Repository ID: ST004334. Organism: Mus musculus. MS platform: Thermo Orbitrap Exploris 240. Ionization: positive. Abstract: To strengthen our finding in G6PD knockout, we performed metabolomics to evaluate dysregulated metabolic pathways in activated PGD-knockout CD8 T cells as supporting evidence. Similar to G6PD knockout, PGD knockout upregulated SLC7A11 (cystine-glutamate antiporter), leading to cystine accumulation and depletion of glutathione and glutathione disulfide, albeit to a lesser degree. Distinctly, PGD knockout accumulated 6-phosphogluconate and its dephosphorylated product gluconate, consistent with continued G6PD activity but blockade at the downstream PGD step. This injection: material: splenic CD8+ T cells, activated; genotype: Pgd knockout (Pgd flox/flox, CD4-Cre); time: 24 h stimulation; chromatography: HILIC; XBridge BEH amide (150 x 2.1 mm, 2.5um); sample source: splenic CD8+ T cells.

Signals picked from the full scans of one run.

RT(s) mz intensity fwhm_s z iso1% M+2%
141 260.168 1.7e5 4 - - -
141 505.447 1.7e5 6 - - -
141 421.366 1.5e5 5 - - -
141 491.444 1.3e5 7 - - -
141 515.329 1.3e5 5 - - -
141 414.374 1.1e5 4 - - -
141 490.375 1.1e5 5 - - -
141 355.070 1.1e5 8 - - -
141 410.436 1.0e5 5 - - -
141 442.405 8.5e4 10 - - -
141 409.179 7.4e4 7 - - -
141 412.343 7.0e4 4 - - -
141 223.061 6.8e4 5 - - -
141 303.232 6.6e4 9 - - -
141 421.402 5.4e4 4 - - -
142 463.449 4.9e5 7 1 23 -
142 370.332 3.8e5 7 1 22 -
142 313.274 3.7e5 6 - - -
142 998.761 2.3e5 4 1 66 -
142 403.233 2.3e5 6 - - -
142 353.342 1.9e5 6 - - -
142 405.264 1.8e5 5 - - -
142 396.384 1.8e5 6 - - -
142 480.368 1.7e5 7 - - -
142 476.359 1.6e5 4 - - -
142 330.301 1.5e5 5 - - -
142 360.326 1.3e5 5 - - -
142 280.263 1.2e5 14 - - -
142 457.287 1.2e5 5 - - -
142 315.174 1.2e5 4 - - -
142 318.316 9.7e4 5 - - -
142 468.442 8.8e4 6 - - -
142 663.426 8.3e4 10 - - -
142 366.374 7.7e4 5 - - -
142 386.342 7.6e4 5 - - -
142 241.074 7.6e4 6 - - -
142 344.316 7.4e4 21 - - -
142 352.358 7.2e4 4 - - -
142 366.337 6.6e4 7 - - -
143 506.455 4.9e5 6 1 30 -
143 484.255 3.7e5 6 - - -
143 285.242 3.6e5 6 - - -
143 311.295 3.5e5 6 - - -
143 297.279 3.2e5 6 - - -
143 446.400 3.1e5 6 1 29 -
143 183.149 2.9e5 17 - - -
143 423.381 2.7e5 6 - - -
143 368.353 2.5e5 6 - - -
143 440.411 2.0e5 8 - - -
143 167.154 2.0e5 16 - - -
143 382.369 1.9e5 7 - - -
143 414.228 1.7e5 5 - - -
143 385.416 1.7e5 4 - - -
143 323.293 1.6e5 5 - - -
143 356.316 1.5e5 6 - - -
143 304.300 1.3e5 5 - - -
143 281.247 1.3e5 11 - - -
143 371.400 1.2e5 4 - - -
143 290.284 1.2e5 5 - - -
143 450.323 1.1e5 5 - - -
143 521.119 1.1e5 6 - - -
143 412.379 9.8e4 8 - - -
143 328.285 9.2e4 7 - - -
143 361.223 8.8e4 4 - - -
143 339.290 8.1e4 7 - - -
143 364.358 7.9e4 5 - - -
143 383.332 7.6e4 9 - - -
144 274.217 6.1e5 6 1 14 -
144 262.253 3.5e5 6 - - -
144 478.236 3.1e5 5 - - -
144 205.086 2.8e5 6 - - -
144 271.227 2.8e5 5 - - -
144 357.384 2.7e5 5 - - -
144 452.338 2.6e5 4 - - -
144 342.337 2.4e5 6 - - -
144 441.322 2.3e5 6 - - -
144 324.217 2.1e5 4 - - -
144 504.390 2.0e5 6 - - -
144 407.280 2.0e5 5 - - -
144 450.205 1.9e5 5 - - -
144 342.300 1.8e5 6 - - -
144 370.369 1.7e5 7 - - -
144 574.321 1.6e5 5 - - -
144 324.326 1.6e5 6 - - -
144 602.352 1.6e5 4 - - -
144 442.260 1.6e5 4 - - -
144 329.154 1.4e5 5 - - -
144 276.268 1.4e5 5 - - -
144 439.426 1.3e5 7 - - -
144 343.369 1.3e5 4 - - -
144 381.316 1.3e5 5 - - -
144 274.253 1.3e5 5 - - -
144 340.322 1.2e5 7 - - -
144 314.269 1.1e5 7 - - -
144 311.258 1.1e5 7 - - -
144 342.264 9.2e4 5 - - -
144 309.279 7.4e4 6 - - -
145 298.083 4.9e5 6 - - -
145 286.253 4.1e5 7 1 15 -
145 299.080 3.4e5 7 - - -
